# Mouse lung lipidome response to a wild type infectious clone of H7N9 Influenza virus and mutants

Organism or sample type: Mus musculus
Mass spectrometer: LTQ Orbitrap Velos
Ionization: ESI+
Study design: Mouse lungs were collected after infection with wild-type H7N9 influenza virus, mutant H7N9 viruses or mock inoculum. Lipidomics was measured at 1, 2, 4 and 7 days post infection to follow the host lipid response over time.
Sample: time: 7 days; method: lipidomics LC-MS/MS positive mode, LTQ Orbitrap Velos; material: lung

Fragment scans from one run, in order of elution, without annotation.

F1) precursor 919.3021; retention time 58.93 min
387.3532:10 441.4051:11 464.3059:12 608.5498:12 735.5895:16 736.8203:16 783.6674:14 834.8267:18 844.7145:13 859.0944:12 859.9027:16 861.8423:31 901.0966:41 901.9017:100

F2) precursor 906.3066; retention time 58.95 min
237.2399:9 341.2105:6 355.1283:7 429.1518:13 506.6957:7 824.6328:9 827.8495:9 829.2405:100 845.6584:5 857.4034:6 869.9302:6 874.2644:7 887.8123:10 888.8517:11

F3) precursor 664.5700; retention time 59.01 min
287.2282:5 288.2207:7 289.2020:4 341.3086:24 342.2989:44 343.2832:27 362.2779:6 552.3442:8 607.5929:9 608.4525:60 629.6002:20 646.6235:9 647.5979:100 648.3433:4

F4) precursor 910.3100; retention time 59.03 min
283.0797:31 306.0029:27 504.3854:17 626.2159:26 649.5586:81 650.6896:72 832.6292:64 833.2823:100 849.7675:26 850.6974:48 851.7362:44 861.4504:28 892.0040:21 892.6179:17

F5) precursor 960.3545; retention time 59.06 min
309.2112:24 602.6234:22 676.5027:25 735.7205:56 755.0895:21 769.8026:28 829.6935:26 858.8203:21 900.7455:100 901.5529:28 904.5778:20 916.0576:19 942.2566:41 942.8796:52

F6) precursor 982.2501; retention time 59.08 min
267.0383:25 280.9824:63 341.0484:37 355.0519:62 371.1019:53 415.1804:15 429.0876:45 431.2906:17 433.1970:100 434.1961:12 445.1330:59 519.1306:19 963.7662:16 964.8068:12

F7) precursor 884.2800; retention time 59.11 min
163.0589:4 184.0712:5 237.0777:100 238.0784:57 239.0744:96 240.0755:38 241.0707:21 305.9784:22 313.0934:6 314.0968:4 869.2230:3

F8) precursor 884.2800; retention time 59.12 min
237.0298:5 238.0141:3 239.0434:7 835.1969:100

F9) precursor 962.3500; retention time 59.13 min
481.4438:29 560.6128:42 649.4943:24 691.4910:27 708.5518:32 766.5789:30 807.2778:43 810.8628:47 838.5721:28 900.1976:36 918.1630:33 927.0127:24 944.3712:43 944.9957:100

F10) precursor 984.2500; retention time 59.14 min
266.9887:29 281.0656:59 341.1280:29 355.1248:100 356.0740:40 357.1279:41 371.1350:40 373.2103:38 431.1927:62 434.3597:25 445.2049:29 446.1977:42 447.1370:28 966.0543:43

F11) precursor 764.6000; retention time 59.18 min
183.9868:100 184.9858:29 185.9742:10

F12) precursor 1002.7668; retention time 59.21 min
403.4057:11 490.4400:11 549.3312:12 673.7031:14 677.6160:11 689.5964:16 729.6840:11 762.6193:15 798.7618:13 903.9635:26 915.5292:12 939.9004:38 984.9991:100 985.8091:16

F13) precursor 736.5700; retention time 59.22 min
124.9991:4 184.0721:100 185.0757:26 186.0764:11 612.5641:5

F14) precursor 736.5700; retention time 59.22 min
184.0207:100 185.0203:27 186.0089:10 612.6256:16

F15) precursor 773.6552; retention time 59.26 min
184.0089:100 184.8797:6 632.6255:20 755.7435:12

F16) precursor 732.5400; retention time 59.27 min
183.9929:72 339.2809:4 340.3207:9 341.3414:5 364.2811:17 365.2615:23 366.2600:14 368.3252:7 369.3277:6 392.3018:19 393.3062:37 394.3010:23 591.6404:100 714.6165:21

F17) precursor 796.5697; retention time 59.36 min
184.0520:11 655.6436:100 736.6410:22 737.6266:17

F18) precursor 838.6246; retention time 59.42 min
183.9843:78 651.6453:3 652.6854:5 653.6216:100 654.6010:13 655.6469:5 756.5876:7 777.7775:12 778.6257:99 779.6232:37 780.6313:11 791.6786:5

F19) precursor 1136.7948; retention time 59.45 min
632.7233:32 650.6578:11 956.9205:8 974.9469:8 1118.8915:100 1119.9003:4

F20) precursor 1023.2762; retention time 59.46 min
417.3096:10 449.3613:27 450.9848:11 710.7170:12 742.8337:11 761.6432:12 782.1276:11 784.5289:18 785.6704:12 811.7134:11 935.8788:11 1004.9553:46 1005.9615:100 1006.6759:19

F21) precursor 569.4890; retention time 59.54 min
159.1115:7 175.2077:7 177.1407:9 189.1527:8 201.1948:5 211.0862:7 215.1655:40 267.1883:76 285.1821:76 303.2299:15 513.4400:15 524.7400:6 551.5411:100 552.6510:8

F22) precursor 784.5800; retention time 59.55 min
184.0801:3 601.6244:15 643.6912:8 724.7809:13 725.5997:100 726.3531:5

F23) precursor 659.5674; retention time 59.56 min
315.2538:14 319.3672:19 321.3987:12 336.2939:21 389.3067:11 569.6182:11 571.6463:12 599.6480:19 600.6169:10 610.1921:9 623.7621:10 641.0083:11 641.6536:100 642.5608:30

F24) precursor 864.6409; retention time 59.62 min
184.0478:100 679.6965:17 782.6814:8 804.7990:8 805.6422:15 806.6914:4 846.6791:4

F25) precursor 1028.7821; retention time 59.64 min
402.2880:69 437.3266:52 584.5187:36 625.7030:27 723.6229:39 747.6100:98 756.6757:36 773.5389:25 826.8976:26 933.7024:24 967.0820:25 968.9373:53 992.7866:28 1010.9167:100

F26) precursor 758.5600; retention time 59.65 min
184.0674:100 365.3123:8 368.4551:6 390.3236:14 391.3026:23 392.3275:19 393.3552:13 394.3709:11 574.5733:8 617.6627:57 697.6278:8 698.5745:64 699.5668:51 740.6954:16

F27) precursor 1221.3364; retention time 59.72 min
431.0561:11 592.4462:10 594.5305:8 624.1570:10 816.7542:11 925.8745:15 940.7760:18 989.9454:10 1034.2982:13 1067.8215:11 1135.2173:9 1178.9725:17 1187.3978:100 1203.8829:17

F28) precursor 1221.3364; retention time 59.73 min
355.1037:15 429.1679:24 780.9242:26 808.5031:16 915.6490:17 917.0178:22 926.5132:17 1096.0996:19 1102.8383:19 1122.2206:17 1161.0604:17 1162.0493:21 1186.4001:100 1203.2524:16

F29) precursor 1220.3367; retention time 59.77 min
319.3181:36 355.0957:47 429.2607:47 552.7220:35 770.7133:42 805.5894:28 844.7500:72 855.9661:46 879.8571:35 929.8772:58 1017.9437:33 1074.9266:32 1185.2445:100 1202.4462:52

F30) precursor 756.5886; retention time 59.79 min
337.2859:7 364.2717:22 365.3308:16 367.3388:21 390.3065:72 392.3085:50 393.3204:11 418.3576:5 420.3413:35 573.5585:14 615.6421:8 696.8280:6 697.5325:100 738.6567:23
